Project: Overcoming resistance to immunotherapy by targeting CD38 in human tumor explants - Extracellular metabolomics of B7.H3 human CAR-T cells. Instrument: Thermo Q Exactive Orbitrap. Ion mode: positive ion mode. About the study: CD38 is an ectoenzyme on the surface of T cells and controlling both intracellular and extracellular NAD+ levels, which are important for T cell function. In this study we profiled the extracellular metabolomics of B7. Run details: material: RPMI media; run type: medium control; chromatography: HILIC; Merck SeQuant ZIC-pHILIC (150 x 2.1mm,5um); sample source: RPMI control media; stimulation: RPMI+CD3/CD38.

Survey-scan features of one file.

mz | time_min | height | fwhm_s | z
233.113 | 7.91 | 2.6e6 | 14 | 1
263.124 | 7.91 | 2.6e6 | 14 | 1
130.159 | 7.91 | 2.3e6 | 49 | -
350.162 | 7.91 | 1.2e6 | 9 | -
202.071 | 7.91 | 1.1e6 | 20 | -
385.004 | 7.91 | 5.9e5 | 22 | -
312.111 | 7.91 | 5.3e5 | 16 | -
260.075 | 7.91 | 3.7e5 | 8 | -
173.129 | 7.91 | 3.2e5 | 39 | -
211.144 | 7.91 | 2.8e5 | 12 | -
296.110 | 7.91 | 2.7e5 | 8 | -
260.197 | 7.93 | 6.8e5 | 14 | -
532.184 | 7.93 | 4.4e5 | 10 | -
205.097 | 7.93 | 4.1e5 | 21 | -
177.087 | 7.93 | 4.1e5 | 21 | -
549.198 | 7.93 | 4.1e5 | 12 | -
325.088 | 7.93 | 3.6e5 | 10 | -
221.113 | 7.93 | 3.1e5 | 25 | -
190.119 | 7.93 | 2.8e5 | 14 | -
230.027 | 7.93 | 2.8e5 | 17 | -
152.038 | 7.93 | 2.7e5 | 17 | -
274.128 | 7.93 | 2.7e5 | 6 | -
550.195 | 7.95 | 1.6e6 | 13 | 1
175.098 | 7.95 | 9.3e5 | 12 | -
261.121 | 7.95 | 8.2e5 | 21 | -
379.121 | 7.97 | 6.2e5 | 12 | -
573.054 | 7.97 | 5.1e5 | 17 | -
270.145 | 7.97 | 4.4e5 | 9 | -
264.108 | 7.97 | 3.6e5 | 23 | -
279.067 | 7.97 | 3.1e5 | 10 | -
456.116 | 7.97 | 2.8e5 | 21 | -
124.087 | 7.99 | 2.8e6 | 43 | -
150.058 | 7.99 | 1.6e6 | 32 | -
175.102 | 7.99 | 1.1e6 | 7 | -
244.079 | 7.99 | 9.6e5 | 13 | -
297.078 | 7.99 | 5.0e5 | 13 | -
261.144 | 7.99 | 4.0e5 | 17 | -
301.075 | 7.99 | 3.8e5 | 20 | -
234.097 | 7.99 | 3.6e5 | 35 | -
283.115 | 7.99 | 3.1e5 | 13 | -
168.066 | 7.99 | 2.9e5 | 31 | -
573.199 | 7.99 | 2.8e5 | 14 | -
155.043 | 7.99 | 2.7e5 | 17 | -
579.152 | 8.01 | 3.1e6 | 12 | 1
145.050 | 8.01 | 2.4e6 | 16 | 1
406.080 | 8.01 | 2.3e6 | 14 | -
302.071 | 8.01 | 1.7e6 | 21 | -
578.155 | 8.01 | 1.4e6 | 13 | -
490.121 | 8.01 | 1.2e6 | 17 | -
368.136 | 8.01 | 1.1e6 | 14 | -
595.126 | 8.01 | 8.3e5 | 12 | -
494.080 | 8.01 | 7.8e5 | 16 | -
277.089 | 8.01 | 7.6e5 | 10 | -
574.196 | 8.01 | 5.3e5 | 15 | -
97.028 | 8.01 | 5.2e5 | 15 | -
219.027 | 8.01 | 4.8e5 | 12 | -
759.214 | 8.01 | 4.1e5 | 10 | -
601.133 | 8.01 | 3.9e5 | 13 | -
683.125 | 8.01 | 3.7e5 | 13 | -
657.128 | 8.01 | 3.4e5 | 13 | -
258.058 | 8.01 | 3.4e5 | 17 | -
594.129 | 8.01 | 3.2e5 | 9 | -
109.029 | 8.01 | 3.0e5 | 14 | -
99.044 | 8.01 | 2.9e5 | 16 | -
500.215 | 8.01 | 2.8e5 | 13 | -
767.200 | 8.01 | 2.6e5 | 8 | -
147.022 | 8.03 | 2.7e6 | 17 | -
197.090 | 8.03 | 2.6e6 | 15 | 1
70.065 | 8.03 | 1.8e6 | 20 | -
85.028 | 8.03 | 1.7e6 | 17 | -
127.039 | 8.03 | 1.7e6 | 16 | -
216.098 | 8.03 | 1.5e6 | 9 | -
129.102 | 8.03 | 1.4e6 | 15 | -
120.066 | 8.03 | 1.3e6 | 33 | -
156.102 | 8.03 | 1.2e6 | 14 | -
250.051 | 8.03 | 1.0e6 | 21 | -
307.026 | 8.03 | 9.9e5 | 21 | -
194.118 | 8.03 | 9.0e5 | 66 | -
469.080 | 8.03 | 8.6e5 | 14 | -
157.097 | 8.03 | 7.2e5 | 16 | -
186.076 | 8.03 | 5.4e5 | 35 | -
262.129 | 8.03 | 5.3e5 | 44 | -
156.029 | 8.03 | 4.5e5 | 36 | -
235.081 | 8.03 | 4.5e5 | 21 | -
429.058 | 8.03 | 4.0e5 | 15 | -
602.190 | 8.03 | 3.7e5 | 10 | -
244.166 | 8.03 | 3.4e5 | 12 | -
218.114 | 8.03 | 3.4e5 | 20 | -
367.140 | 8.03 | 2.9e5 | 9 | -
274.187 | 8.03 | 2.7e5 | 9 | -
495.076 | 8.04 | 1.5e6 | 17 | -
176.105 | 8.04 | 1.4e6 | 15 | -
213.088 | 8.04 | 6.4e5 | 13 | -
281.030 | 8.04 | 6.2e5 | 16 | -
163.060 | 8.04 | 5.2e5 | 15 | -
243.098 | 8.04 | 4.4e5 | 17 | -
412.087 | 8.04 | 3.5e5 | 17 | -
216.113 | 8.04 | 3.3e5 | 44 | -
192.102 | 8.04 | 3.3e5 | 28 | -
198.097 | 8.04 | 3.2e5 | 17 | -
226.180 | 8.04 | 3.2e5 | 64 | -
155.082 | 8.04 | 2.9e5 | 23 | -
407.188 | 8.04 | 2.6e5 | 32 | -
274.103 | 8.06 | 2.7e6 | 16 | 1
413.084 | 8.06 | 1.4e6 | 15 | -
520.145 | 8.06 | 1.0e6 | 10 | 1
175.114 | 8.06 | 9.9e5 | 14 | -
148.061 | 8.06 | 9.7e5 | 24 | -
187.225 | 8.06 | 5.8e5 | 82 | -
166.071 | 8.06 | 5.7e5 | 23 | -
188.053 | 8.06 | 4.0e5 | 9 | -
376.102 | 8.06 | 4.0e5 | 10 | -
394.083 | 8.06 | 3.9e5 | 18 | -
406.132 | 8.06 | 3.8e5 | 12 | -
511.050 | 8.06 | 3.5e5 | 16 | -
164.092 | 8.06 | 3.3e5 | 33 | -
562.215 | 8.06 | 3.2e5 | 10 | -
306.030 | 8.06 | 3.0e5 | 17 | -
213.064 | 8.06 | 3.0e5 | 16 | -
167.082 | 8.06 | 2.7e5 | 41 | -
175.119 | 8.08 | 1.4e6 | 33 | -
202.217 | 8.08 | 8.6e5 | 76 | -
258.108 | 8.08 | 7.3e5 | 15 | -
382.151 | 8.08 | 7.0e5 | 16 | -
115.087 | 8.08 | 4.8e5 | 21 | -
195.038 | 8.08 | 4.1e5 | 12 | -
155.045 | 8.08 | 3.2e5 | 10 | -
190.071 | 8.08 | 3.0e5 | 33 | -
175.095 | 8.08 | 2.9e5 | 5 | -
290.160 | 8.08 | 2.7e5 | 26 | -
106.086 | 8.10 | 2.4e6 | 18 | -
287.081 | 8.10 | 2.3e6 | 12 | 1
472.184 | 8.10 | 1.2e6 | 12 | 1
348.069 | 8.10 | 9.9e5 | 12 | -
489.124 | 8.10 | 5.4e5 | 18 | -
232.093 | 8.10 | 3.8e5 | 12 | -
282.118 | 8.10 | 2.8e5 | 13 | -
519.148 | 8.10 | 2.7e5 | 7 | -
241.130 | 8.12 | 3.0e6 | 16 | -
222.043 | 8.12 | 8.3e5 | 12 | -
150.076 | 8.12 | 6.1e5 | 17 | -
188.092 | 8.12 | 6.0e5 | 10 | -
380.048 | 8.12 | 5.8e5 | 23 | -
471.187 | 8.12 | 3.7e5 | 9 | -
240.108 | 8.12 | 3.2e5 | 10 | -
248.124 | 8.12 | 3.2e5 | 26 | -
534.167 | 8.12 | 3.0e5 | 8 | -
225.098 | 8.12 | 2.9e5 | 28 | -
329.062 | 8.12 | 2.7e5 | 7 | -
349.052 | 8.14 | 2.5e6 | 10 | 1
302.135 | 8.14 | 7.7e5 | 22 | -
84.081 | 8.14 | 7.3e5 | 14 | -
246.108 | 8.14 | 7.0e5 | 16 | -
306.058 | 8.14 | 6.6e5 | 12 | -
292.103 | 8.14 | 4.1e5 | 18 | -
950.822 | 8.16 | 2.0e6 | 25 | -
229.082 | 8.16 | 1.7e6 | 12 | 1
205.082 | 8.16 | 4.7e5 | 9 | -
251.988 | 8.16 | 2.7e5 | 36 | -
141.051 | 8.16 | 2.7e5 | 29 | -
167.053 | 8.18 | 8.7e5 | 8 | -
318.129 | 8.18 | 7.3e5 | 10 | -
166.044 | 8.18 | 5.3e5 | 18 | -
252.108 | 8.18 | 3.0e5 | 14 | -
125.038 | 8.18 | 2.9e5 | 44 | -
261.156 | 8.18 | 2.8e5 | 13 | -
192.087 | 8.20 | 1.8e6 | 9 | -
950.711 | 8.20 | 1.7e6 | 23 | 3
166.045 | 8.20 | 9.1e5 | 16 | -
164.067 | 8.20 | 6.8e5 | 51 | -
950.488 | 8.20 | 6.5e5 | 9 | -
856.141 | 8.20 | 5.3e5 | 17 | -
341.083 | 8.20 | 4.1e5 | 9 | -
242.133 | 8.20 | 3.3e5 | 15 | -
310.096 | 8.22 | 2.1e6 | 10 | 1
261.108 | 8.22 | 1.2e6 | 13 | -
203.139 | 8.22 | 7.7e5 | 21 | -
365.174 | 8.22 | 4.7e5 | 25 | -
261.054 | 8.22 | 3.8e5 | 9 | -
237.108 | 8.22 | 3.7e5 | 14 | -
311.037 | 8.22 | 3.7e5 | 20 | -
329.029 | 8.22 | 3.7e5 | 9 | -
140.070 | 8.22 | 3.0e5 | 5 | -
274.075 | 8.22 | 3.0e5 | 13 | -
292.085 | 8.24 | 1.3e6 | 10 | 1
950.600 | 8.24 | 1.3e6 | 23 | 1
198.088 | 8.24 | 1.2e6 | 14 | -
244.064 | 8.24 | 9.2e5 | 13 | -
173.103 | 8.24 | 4.0e5 | 47 | -
232.081 | 8.26 | 5.9e5 | 28 | -
173.092 | 8.26 | 5.7e5 | 14 | -
856.039 | 8.26 | 4.6e5 | 20 | -
141.030 | 8.26 | 3.7e5 | 25 | -
166.039 | 8.26 | 2.6e5 | 8 | -
142.074 | 8.27 | 2.1e6 | 13 | -
114.066 | 8.27 | 2.0e6 | 22 | -
231.145 | 8.27 | 1.5e6 | 15 | -
951.156 | 8.27 | 1.4e6 | 29 | -
951.267 | 8.27 | 1.1e6 | 21 | -
951.379 | 8.27 | 9.2e5 | 14 | -
